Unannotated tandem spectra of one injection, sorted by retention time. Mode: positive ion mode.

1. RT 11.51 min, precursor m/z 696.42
(367.65 12)
(470.19 100)
(531.05 15)
(565.29 39)
(582.29 9)
(583.66 15)
(588.56 10)
(595.96 11)
(597.01 10)
(598.27 9)
(605.31 12)
(606.35 15)
(613.96 10)
(615.35 13)
(616.77 27)
(632.24 10)
(634.00 11)
(644.59 12)
(651.71 10)
(652.45 11)
(656.14 15)
(662.40 11)
(665.28 10)
(677.45 46)
(678.25 79)
(679.28 29)
(682.47 13)
(683.84 16)

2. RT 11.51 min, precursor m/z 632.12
(189.93 36)
(274.77 35)
(346.12 10)
(373.12 9)
(387.99 10)
(415.96 9)
(425.76 10)
(500.02 10)
(501.20 65)
(519.11 46)
(560.13 9)
(566.36 11)
(570.59 11)
(571.99 10)
(573.47 9)
(574.94 15)
(588.30 11)
(595.10 19)
(596.26 18)
(599.07 9)
(599.92 22)
(601.32 11)
(610.21 10)
(612.04 21)
(613.27 31)
(614.27 100)
(622.86 10)
(623.53 11)

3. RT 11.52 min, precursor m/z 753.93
(384.34 8)
(528.42 11)
(591.55 19)
(592.53 9)
(604.40 8)
(622.25 11)
(639.39 9)
(651.57 8)
(678.38 7)
(679.57 10)
(685.75 14)
(689.18 9)
(692.28 10)
(699.64 8)
(709.00 12)
(709.99 14)
(713.25 10)
(717.26 10)
(718.12 16)
(721.29 21)
(722.20 13)
(723.09 12)
(725.21 8)
(735.23 100)
(736.27 80)
(737.60 17)
(743.98 12)
(745.12 9)

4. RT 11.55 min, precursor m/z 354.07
(115.97 9)
(132.07 3)
(193.14 8)
(221.13 4)
(223.32 4)
(239.73 5)
(249.36 5)
(263.15 4)
(264.83 7)
(270.24 4)
(273.94 4)
(290.07 7)
(296.20 4)
(304.47 4)
(308.14 9)
(310.00 11)
(317.95 11)
(322.26 7)
(323.14 4)
(324.26 4)
(326.11 8)
(329.62 6)
(336.00 100)
(336.87 8)
(337.99 5)
(344.93 35)
(347.63 5)
(351.90 7)

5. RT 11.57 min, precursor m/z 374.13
(141.92 11)
(169.78 38)
(188.84 6)
(233.60 6)
(275.28 32)
(276.14 100)
(277.12 7)
(283.80 24)
(293.05 25)
(294.02 72)
(302.04 8)
(303.23 6)
(311.21 10)
(314.50 7)
(316.21 8)
(318.23 10)
(323.95 6)
(328.08 14)
(338.29 11)
(342.09 9)
(343.21 7)
(347.17 7)
(356.16 95)
(357.22 24)
(359.65 8)
(362.37 6)
(365.01 23)
(365.70 11)

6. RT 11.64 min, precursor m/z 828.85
(535.43 48)
(595.35 30)
(627.14 48)
(635.31 37)
(667.26 49)
(669.33 27)
(713.01 46)
(727.43 26)
(734.59 52)
(746.87 43)
(757.36 57)
(762.07 57)
(762.93 25)
(776.79 46)
(778.47 24)
(779.31 47)
(781.12 31)
(785.45 32)
(786.69 34)
(787.68 24)
(792.86 39)
(796.11 37)
(797.39 64)
(806.02 36)
(810.28 94)
(811.13 100)
(812.36 26)
(813.98 36)

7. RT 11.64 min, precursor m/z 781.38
(505.62 18)
(618.99 23)
(641.95 12)
(663.01 11)
(665.04 30)
(665.81 29)
(666.47 17)
(674.34 14)
(681.51 12)
(688.72 11)
(707.00 19)
(708.55 14)
(715.74 13)
(718.08 18)
(728.75 17)
(735.88 14)
(737.62 21)
(738.32 27)
(748.47 12)
(749.40 33)
(753.29 17)
(754.27 11)
(757.48 13)
(759.64 17)
(762.32 51)
(763.37 100)
(764.21 17)
(772.85 25)

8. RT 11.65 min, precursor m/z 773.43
(604.14 12)
(610.30 21)
(611.23 15)
(624.37 13)
(640.96 12)
(642.42 14)
(649.95 11)
(658.51 11)
(659.53 18)
(670.95 27)
(688.17 15)
(692.98 60)
(693.98 29)
(706.71 15)
(707.68 41)
(712.65 16)
(729.14 21)
(729.89 11)
(734.36 15)
(735.28 15)
(740.10 21)
(741.09 22)
(741.82 12)
(753.93 23)
(755.26 100)
(756.58 36)
(758.10 14)
(764.59 10)

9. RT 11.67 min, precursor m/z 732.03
(505.52 17)
(527.77 20)
(567.09 22)
(601.17 26)
(643.49 23)
(648.62 18)
(657.00 30)
(660.25 21)
(666.13 20)
(669.35 29)
(670.14 25)
(672.64 27)
(681.05 25)
(688.41 45)
(691.22 18)
(695.66 19)
(698.86 25)
(699.61 33)
(700.80 21)
(701.41 28)
(704.46 32)
(705.36 21)
(709.82 22)
(713.19 100)
(714.23 95)
(715.39 29)
(722.01 19)
(723.04 44)

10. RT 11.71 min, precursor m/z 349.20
(192.95 6)
(195.14 4)
(206.92 8)
(233.00 12)
(250.31 4)
(251.17 10)
(256.99 3)
(261.21 6)
(268.47 3)
(273.27 7)
(279.13 21)
(286.96 4)
(291.15 10)
(292.70 4)
(296.13 3)
(303.04 4)
(304.59 7)
(305.19 69)
(307.38 3)
(312.83 7)
(317.11 22)
(321.28 6)
(331.02 100)
(332.08 3)
(339.51 4)
(340.56 5)
(341.76 3)
(342.42 3)

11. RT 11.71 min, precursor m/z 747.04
(375.95 20)
(502.97 13)
(505.08 12)
(529.87 18)
(600.23 17)
(608.34 18)
(615.08 19)
(617.45 20)
(665.04 12)
(666.56 22)
(683.27 13)
(684.33 20)
(687.11 15)
(700.73 19)
(702.09 13)
(703.28 16)
(709.97 27)
(710.99 24)
(714.30 19)
(715.28 32)
(716.22 32)
(721.66 21)
(725.06 14)
(728.17 91)
(729.12 100)
(730.26 27)
(731.19 20)
(737.27 15)

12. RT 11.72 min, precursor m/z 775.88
(613.09 22)
(620.55 10)
(635.77 16)
(645.24 14)
(655.71 12)
(661.15 12)
(685.82 24)
(686.95 13)
(695.40 12)
(707.95 10)
(708.64 72)
(709.47 33)
(712.21 17)
(721.65 42)
(722.36 40)
(727.07 14)
(731.08 13)
(732.26 12)
(734.46 11)
(744.27 17)
(745.62 10)
(753.08 18)
(756.66 24)
(757.32 100)
(758.40 32)
(759.36 10)
(763.27 16)
(766.25 19)

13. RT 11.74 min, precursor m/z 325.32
(104.79 21)
(152.99 2)
(159.05 4)
(178.85 3)
(192.94 6)
(196.89 3)
(204.23 7)
(222.28 5)
(229.01 2)
(253.50 2)
(265.50 7)
(266.10 100)
(266.81 3)
(268.18 2)
(279.07 11)
(280.34 4)
(289.18 20)
(290.24 3)
(293.03 3)
(295.16 3)
(297.12 4)
(298.33 2)
(307.08 72)
(308.47 6)
(315.55 3)
(316.31 4)
(317.27 2)
(319.00 4)

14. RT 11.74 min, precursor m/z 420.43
(166.04 3)
(207.12 4)
(229.03 2)
(271.07 3)
(289.12 14)
(297.14 17)
(298.15 100)
(299.27 10)
(323.15 4)
(324.08 3)
(374.39 2)
(402.24 22)
(403.15 5)
(411.06 5)

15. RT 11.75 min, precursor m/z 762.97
(408.21 4)
(519.79 5)
(599.63 10)
(600.30 6)
(608.79 39)
(632.25 5)
(643.75 11)
(647.99 4)
(656.87 4)
(661.71 5)
(665.69 5)
(684.06 4)
(687.78 19)
(689.60 4)
(695.59 4)
(696.57 100)
(697.28 9)
(709.67 8)
(724.69 4)
(726.13 4)
(730.24 13)
(731.15 11)
(736.07 4)
(744.18 36)
(745.10 18)
(746.13 10)
(751.43 7)
(754.38 4)

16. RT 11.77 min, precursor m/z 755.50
(429.15 16)
(539.05 20)
(607.22 16)
(622.41 17)
(641.18 16)
(651.33 19)
(666.14 26)
(671.62 20)
(673.25 17)
(675.49 19)
(688.67 23)
(695.33 19)
(697.27 15)
(709.65 25)
(710.44 21)
(711.43 31)
(712.61 19)
(718.14 29)
(719.07 24)
(722.31 30)
(723.26 47)
(724.46 32)
(736.37 100)
(737.27 85)
(738.36 68)
(742.03 22)
(744.90 30)
(745.92 34)

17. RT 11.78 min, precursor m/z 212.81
(72.01 9)
(82.66 10)
(84.34 11)
(86.00 12)
(94.80 15)
(96.80 17)
(117.93 9)
(118.89 14)
(131.07 10)
(143.16 16)
(145.63 12)
(153.83 15)
(157.04 15)
(167.88 39)
(169.98 11)
(170.97 36)
(183.08 14)
(184.39 14)
(185.02 100)
(192.40 38)
(193.77 9)
(195.10 65)
(198.08 10)
(200.80 26)
(207.61 12)
(208.60 9)
(209.46 70)
(212.56 14)

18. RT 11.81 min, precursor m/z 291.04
(118.90 3)
(135.08 7)
(136.84 25)
(145.01 5)
(149.02 4)
(160.93 5)
(163.01 9)
(170.99 5)
(175.05 9)
(179.00 43)
(184.98 5)
(189.02 6)
(203.03 4)
(204.25 4)
(207.08 3)
(213.05 4)
(217.09 4)
(221.13 7)
(223.15 3)
(227.18 5)
(233.10 4)
(237.16 7)
(245.04 5)
(255.12 13)
(273.07 100)
(281.80 8)
(283.18 3)
(284.88 3)

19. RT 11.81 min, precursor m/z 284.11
(114.05 12)
(132.88 16)
(189.06 9)
(192.48 11)
(198.58 17)
(210.22 10)
(211.74 18)
(222.94 18)
(224.79 13)
(226.87 13)
(228.21 13)
(229.11 8)
(237.86 31)
(240.17 10)
(242.01 9)
(243.20 9)
(252.26 12)
(257.13 21)
(260.70 15)
(264.49 13)
(265.96 100)
(266.64 19)
(267.47 14)
(268.40 31)
(269.93 20)
(272.27 8)
(274.74 23)
(283.71 18)

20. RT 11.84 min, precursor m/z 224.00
(80.86 20)
(96.92 21)
(97.91 9)
(110.04 17)
(111.94 10)
(120.04 9)
(142.51 14)
(153.88 18)
(154.99 11)
(164.02 18)
(167.90 55)
(169.87 8)
(177.92 63)
(182.52 20)
(187.75 26)
(188.77 21)
(191.98 24)
(193.93 8)
(195.91 32)
(197.79 11)
(200.65 100)
(206.13 92)
(207.27 15)
(207.98 12)
(209.06 10)
(210.20 8)
(214.53 12)
(219.75 13)

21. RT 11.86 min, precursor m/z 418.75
(223.08 19)
(226.43 18)
(250.87 15)
(292.93 22)
(306.30 16)
(314.17 23)
(341.41 13)
(345.26 16)
(365.17 13)
(373.25 37)
(374.30 22)
(377.25 13)
(381.21 67)
(382.34 30)
(383.30 26)
(386.17 20)
(387.19 23)
(390.35 25)
(391.42 13)
(395.94 13)
(400.15 94)
(401.22 100)
(402.27 14)
(404.59 17)
(405.96 17)
(407.36 16)
(409.21 47)
(410.33 20)

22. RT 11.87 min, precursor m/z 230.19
(172.06 4)
(184.02 13)
(202.00 41)
(211.99 100)

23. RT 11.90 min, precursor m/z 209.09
(90.69 3)
(92.80 4)
(94.81 8)
(96.89 5)
(106.97 7)
(109.04 9)
(110.86 3)
(120.93 6)
(123.06 4)
(124.89 37)
(130.87 4)
(133.02 3)
(134.86 9)
(137.84 100)
(138.93 45)
(147.07 3)
(148.98 12)
(150.82 5)
(152.35 4)
(153.03 10)
(162.95 5)
(166.90 22)
(172.97 8)
(178.87 3)
(181.06 15)
(191.03 77)
(193.93 3)
(208.93 8)

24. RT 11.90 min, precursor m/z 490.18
(231.33 13)
(309.03 19)
(321.32 18)
(325.04 15)
(336.21 13)
(342.69 17)
(345.42 19)
(358.26 21)
(377.29 13)
(407.68 14)
(411.68 14)
(419.19 27)
(424.25 19)
(425.07 19)
(428.16 20)
(431.22 39)
(445.46 31)
(446.32 60)
(453.40 15)
(454.19 17)
(458.08 23)
(459.91 20)
(471.05 27)
(471.66 37)
(472.27 100)
(473.24 28)
(475.51 17)
(480.48 37)

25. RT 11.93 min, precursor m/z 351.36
(180.05 4)
(189.99 8)
(194.90 9)
(195.85 3)
(209.11 3)
(235.05 20)
(251.17 3)
(252.44 4)
(253.19 8)
(270.51 2)
(275.20 6)
(281.07 34)
(282.03 4)
(298.79 2)
(305.19 4)
(308.40 2)
(315.15 8)
(319.16 5)
(329.92 3)
(332.36 9)
(333.09 100)
(334.09 15)
(341.88 3)

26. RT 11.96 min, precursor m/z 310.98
(113.94 4)
(162.97 2)
(184.04 2)
(197.31 2)
(201.14 2)
(223.09 3)
(224.52 2)
(227.19 2)
(229.55 3)
(237.29 2)
(244.86 3)
(251.13 17)
(252.09 14)
(264.44 4)
(265.12 4)
(272.17 4)
(273.00 9)
(273.62 3)
(275.08 20)
(279.16 3)
(282.62 4)
(288.37 4)
(291.17 2)
(292.33 49)
(293.19 100)
(294.08 8)
(301.67 11)
(311.03 3)

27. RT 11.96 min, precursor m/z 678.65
(332.30 10)
(333.17 4)
(348.48 5)
(349.13 8)
(351.01 100)
(352.27 4)
(367.43 10)
(368.27 10)
(369.35 3)
(516.82 4)
(517.49 6)
(542.14 4)
(545.00 5)
(546.12 3)
(562.79 10)
(566.03 7)
(570.38 3)
(581.23 4)
(638.14 3)
(642.47 6)
(643.22 10)
(646.27 8)
(647.28 3)
(652.81 8)
(660.15 38)
(661.15 30)
(662.11 5)
(668.71 4)

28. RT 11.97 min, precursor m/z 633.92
(367.22 28)
(368.26 9)
(452.17 9)
(468.00 10)
(470.80 8)
(471.48 21)
(472.43 13)
(486.40 10)
(502.48 7)
(503.55 8)
(504.57 7)
(520.46 8)
(522.16 7)
(551.45 9)
(563.28 8)
(567.93 9)
(568.97 8)
(573.85 10)
(588.07 11)
(590.32 11)
(598.26 9)
(600.75 11)
(601.41 21)
(602.18 40)
(604.07 9)
(615.25 62)
(616.29 100)
(618.65 10)

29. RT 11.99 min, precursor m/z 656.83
(328.10 46)
(347.31 26)
(373.32 17)
(494.37 12)
(495.47 9)
(508.82 14)
(524.56 18)
(525.51 9)
(544.19 12)
(554.29 9)
(558.23 10)
(569.27 42)
(592.55 9)
(605.03 9)
(611.31 11)
(612.35 23)
(613.29 100)
(617.41 9)
(619.98 10)
(620.92 11)
(624.10 30)
(625.25 14)
(630.85 9)
(635.77 14)
(638.16 58)
(639.29 75)
(646.50 14)
(647.36 10)

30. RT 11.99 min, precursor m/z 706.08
(377.24 9)
(540.25 13)
(543.45 11)
(545.30 8)
(572.41 7)
(589.02 8)
(589.98 13)
(591.11 15)
(593.30 13)
(607.42 7)
(625.24 9)
(629.28 9)
(644.46 10)
(652.14 19)
(656.25 20)
(661.40 7)
(664.73 10)
(670.38 13)
(672.98 15)
(673.77 21)
(674.44 14)
(676.25 11)
(681.11 8)
(683.77 15)
(687.23 56)
(688.15 100)
(689.02 9)
(696.74 8)

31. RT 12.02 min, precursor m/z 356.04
(115.81 11)
(153.94 7)
(194.99 8)
(199.94 41)
(223.18 22)
(225.94 9)
(227.08 8)
(231.19 6)
(240.99 6)
(254.97 10)
(286.20 6)
(288.11 11)
(292.62 7)
(296.39 11)
(297.40 10)
(310.15 25)
(312.18 6)
(320.09 16)
(324.01 14)
(328.28 17)
(332.00 14)
(334.03 6)
(338.16 100)
(339.43 13)
(341.35 8)
(344.27 9)
(346.62 19)
(347.36 16)

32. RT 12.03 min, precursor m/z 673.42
(345.11 13)
(384.32 13)
(473.99 17)
(509.31 18)
(513.27 40)
(541.22 20)
(542.26 14)
(554.30 12)
(560.28 23)
(561.44 31)
(573.50 15)
(575.03 12)
(578.26 12)
(587.25 12)
(600.21 13)
(607.37 14)
(611.46 14)
(613.22 16)
(614.37 28)
(628.46 13)
(629.45 50)
(640.95 63)
(651.17 16)
(654.64 68)
(655.28 100)
(656.45 38)
(657.46 15)
(664.54 25)

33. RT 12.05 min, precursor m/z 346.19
(190.01 13)
(210.14 9)
(211.18 28)
(218.06 15)
(225.13 15)
(235.28 10)
(248.35 10)
(252.53 11)
(254.75 18)
(259.97 18)
(278.24 13)
(279.25 16)
(286.60 10)
(288.16 100)
(292.91 10)
(300.53 18)
(301.97 13)
(313.93 45)
(316.91 25)
(318.04 27)
(319.53 11)
(326.33 13)
(327.19 11)
(328.32 99)
(329.28 38)
(336.88 26)
(337.57 17)
(346.18 21)

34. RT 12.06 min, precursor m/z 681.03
(252.98 3)
(270.56 7)
(271.54 4)
(316.23 3)
(333.02 14)
(334.07 10)
(334.93 3)
(348.91 3)
(350.63 24)
(351.41 80)
(352.23 100)
(353.16 43)
(367.27 8)
(368.38 16)
(369.52 16)
(370.49 8)
(519.41 2)
(528.16 2)
(546.21 3)
(562.95 3)
(563.92 14)
(565.06 6)
(626.13 2)
(643.98 11)
(644.72 5)
(662.10 45)
(663.15 22)
(663.93 4)

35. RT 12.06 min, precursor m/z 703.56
(276.00 13)
(351.25 11)
(373.06 36)
(374.10 70)
(375.18 34)
(425.17 11)
(458.84 12)
(473.08 13)
(522.95 12)
(533.26 24)
(539.69 14)
(556.33 12)
(572.16 13)
(586.73 28)
(588.33 16)
(621.49 15)
(658.51 24)
(666.72 17)
(667.54 20)
(671.09 41)
(673.01 13)
(681.52 27)
(685.04 100)
(686.18 51)
(687.64 12)
(692.85 18)
(694.25 22)
(695.05 12)

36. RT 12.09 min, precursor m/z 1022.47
(330.05 30)
(603.76 36)
(666.23 54)
(691.26 34)
(754.28 31)
(755.89 39)
(793.91 48)
(800.60 32)
(803.68 43)
(807.35 42)
(856.71 44)
(860.05 58)
(879.84 32)
(890.18 35)
(906.26 43)
(907.78 53)
(919.35 56)
(932.15 34)
(950.84 42)
(959.39 31)
(966.54 65)
(967.60 41)
(977.36 55)
(978.36 76)
(979.64 54)
(989.90 83)
(1003.03 57)
(1003.90 100)

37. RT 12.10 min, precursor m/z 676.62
(264.94 10)
(350.60 15)
(452.39 13)
(460.66 14)
(469.86 13)
(514.29 35)
(515.39 23)
(518.48 10)
(545.51 10)
(561.29 15)
(585.24 26)
(590.01 20)
(610.67 11)
(611.89 10)
(612.97 14)
(613.90 14)
(617.28 12)
(631.29 19)
(632.34 43)
(637.83 10)
(643.80 22)
(644.65 11)
(645.35 13)
(654.22 15)
(658.17 100)
(658.98 42)
(659.66 16)
(668.08 11)

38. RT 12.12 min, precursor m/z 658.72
(347.13 43)
(367.30 9)
(369.76 7)
(412.11 9)
(415.19 8)
(487.32 8)
(497.23 8)
(512.12 7)
(527.17 12)
(528.74 8)
(542.16 10)
(544.13 7)
(561.46 10)
(585.60 8)
(586.54 11)
(599.82 8)
(613.71 35)
(614.63 8)
(615.47 34)
(621.50 8)
(626.14 16)
(627.33 10)
(637.87 8)
(640.14 100)
(641.15 82)
(647.44 15)
(648.87 7)
(649.77 9)

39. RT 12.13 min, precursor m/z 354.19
(102.88 7)
(154.23 4)
(163.01 5)
(163.87 3)
(172.07 6)
(173.84 3)
(174.87 12)
(180.05 6)
(180.99 6)
(182.04 6)
(206.98 4)
(209.33 5)
(229.20 3)
(234.95 15)
(241.06 3)
(284.23 5)
(295.51 3)
(310.30 5)
(318.23 9)
(322.13 8)
(323.42 4)
(326.19 4)
(331.75 4)
(335.55 9)
(336.16 100)
(337.02 5)
(344.56 8)
(345.98 4)

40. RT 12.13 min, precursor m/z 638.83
(322.12 10)
(477.64 8)
(481.35 9)
(490.80 8)
(502.36 7)
(507.26 9)
(525.09 9)
(531.66 8)
(536.14 6)
(539.90 7)
(541.80 9)
(559.16 9)
(575.43 7)
(587.82 8)
(591.10 7)
(594.20 18)
(600.06 8)
(601.93 15)
(603.63 14)
(606.38 18)
(607.29 28)
(612.15 9)
(616.98 9)
(618.41 7)
(620.15 100)
(621.28 73)
(622.22 10)
(624.87 7)

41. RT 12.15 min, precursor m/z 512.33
(260.18 8)
(289.21 11)
(317.06 8)
(335.11 8)
(352.58 8)
(356.34 7)
(378.83 17)
(380.10 58)
(382.21 11)
(397.42 12)
(415.33 31)
(416.25 13)
(437.13 12)
(439.05 11)
(450.02 11)
(453.57 25)
(466.51 9)
(469.30 11)
(476.16 34)
(478.62 9)
(480.19 19)
(494.22 100)
(495.38 27)
(496.46 13)
(497.16 9)
(502.65 22)
(503.26 9)
(512.29 10)

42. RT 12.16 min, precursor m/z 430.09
(197.98 4)
(225.94 19)
(244.10 10)
(302.08 100)
(339.90 6)
(358.15 6)
(385.59 2)
(386.22 15)
(411.28 9)
(412.11 31)

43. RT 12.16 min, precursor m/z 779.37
(451.07 26)
(491.11 16)
(552.25 16)
(604.33 15)
(632.38 23)
(664.40 20)
(666.59 14)
(667.22 19)
(670.34 16)
(685.60 15)
(699.12 20)
(702.44 19)
(704.36 17)
(712.42 15)
(722.90 18)
(734.27 34)
(735.37 35)
(743.22 32)
(745.89 35)
(747.31 39)
(748.81 24)
(750.50 16)
(751.37 16)
(757.97 19)
(760.50 91)
(761.29 46)
(762.73 100)
(769.81 16)

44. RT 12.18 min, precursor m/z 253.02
(80.83 7)
(104.79 100)
(115.71 5)
(118.28 7)
(122.30 10)
(130.94 7)
(149.03 7)
(154.19 8)
(156.67 8)
(168.96 13)
(177.05 5)
(177.99 18)
(182.81 28)
(183.72 12)
(187.56 10)
(192.07 8)
(197.24 29)
(207.06 40)
(209.83 20)
(211.14 31)
(220.93 7)
(223.77 19)
(224.99 57)
(234.92 88)
(236.18 10)
(237.90 47)
(244.24 34)
(251.26 15)

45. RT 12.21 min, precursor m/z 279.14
(133.92 6)
(148.87 16)
(158.12 2)
(160.97 2)
(172.87 4)
(183.07 3)
(186.96 4)
(188.58 2)
(194.94 4)
(196.85 3)
(201.11 4)
(204.62 100)
(209.34 5)
(217.02 31)
(223.53 3)
(224.46 5)
(228.92 6)
(233.12 3)
(237.10 6)
(243.12 9)
(245.94 2)
(247.13 25)
(251.13 4)
(261.02 52)
(262.41 6)
(263.45 5)
(264.31 10)
(269.88 17)

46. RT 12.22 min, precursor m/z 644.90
(367.05 18)
(430.21 10)
(468.09 10)
(478.98 10)
(479.84 14)
(514.32 12)
(528.57 10)
(529.30 18)
(530.07 9)
(544.11 9)
(562.81 10)
(567.27 12)
(569.24 9)
(572.19 19)
(580.83 13)
(583.03 9)
(595.25 21)
(599.92 18)
(601.10 64)
(607.29 9)
(608.12 15)
(612.38 22)
(613.39 53)
(615.39 11)
(626.18 61)
(627.09 100)
(628.05 15)
(634.53 12)

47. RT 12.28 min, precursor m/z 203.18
(85.81 68)
(96.77 11)
(104.99 18)
(107.01 11)
(118.89 12)
(129.04 9)
(130.89 12)
(131.92 8)
(132.92 17)
(134.00 17)
(142.88 15)
(143.83 14)
(144.92 24)
(146.88 35)
(157.02 36)
(158.89 12)
(160.94 47)
(166.74 8)
(172.73 7)
(174.98 41)
(176.06 11)
(179.66 21)
(180.69 9)
(182.26 6)
(184.96 100)
(189.03 39)
(194.73 15)
(200.40 12)

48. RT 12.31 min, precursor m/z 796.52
(467.96 100)
(583.67 6)
(617.29 5)
(649.45 6)
(662.32 6)
(669.01 5)
(673.18 6)
(680.84 7)
(683.54 6)
(695.25 6)
(706.40 8)
(711.44 6)
(716.01 6)
(721.78 6)
(730.73 8)
(737.31 11)
(746.12 9)
(749.07 8)
(751.70 13)
(759.17 8)
(760.19 14)
(763.95 11)
(773.57 7)
(777.12 13)
(778.19 46)
(779.35 5)
(780.36 19)
(786.68 7)

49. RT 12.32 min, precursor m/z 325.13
(129.04 3)
(159.17 9)
(161.01 4)
(178.93 3)
(183.00 5)
(197.07 5)
(207.11 18)
(211.95 3)
(227.10 4)
(253.07 7)
(261.22 11)
(263.01 5)
(265.03 8)
(266.16 20)
(271.07 11)
(275.09 4)
(279.05 14)
(283.06 3)
(289.12 61)
(293.22 8)
(297.27 8)
(304.30 3)
(305.56 4)
(307.05 100)
(308.17 12)
(311.56 3)
(315.61 10)
(321.78 3)

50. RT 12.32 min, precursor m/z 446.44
(135.86 7)
(136.95 5)
(241.71 15)
(275.33 10)
(291.38 7)
(292.25 9)
(293.13 8)
(301.96 34)
(309.60 11)
(316.96 6)
(321.34 6)
(349.26 10)
(356.17 6)
(373.82 6)
(387.29 8)
(389.26 6)
(400.09 47)
(401.72 5)
(411.45 6)
(414.31 15)
(415.31 9)
(416.81 6)
(423.10 7)
(423.93 7)
(428.06 100)
(429.11 21)
(436.66 9)
(437.36 7)

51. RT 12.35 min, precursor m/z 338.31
(113.86 5)
(115.84 66)
(153.88 5)
(167.05 14)
(169.86 10)
(172.06 5)
(177.00 3)
(179.24 2)
(197.67 23)
(205.04 3)
(209.99 17)
(216.02 4)
(222.43 3)
(223.08 12)
(239.96 10)
(292.06 71)
(306.22 11)
(320.04 100)
(320.96 2)

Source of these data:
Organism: Okeania plumata
Mass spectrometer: LTQ Advantage Max spectrometer
Study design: Cyanobacterial samples of Okeania plumata analysed by LC-MS/MS for molecular networking on GNPS. The runs appear to be separate collections or isolates with no designed treatment comparison.
Sample: method: LTQ Advantage Max; material: cyanobacteria
Study: Cyanobacteria, Okeania plumata
MassIVE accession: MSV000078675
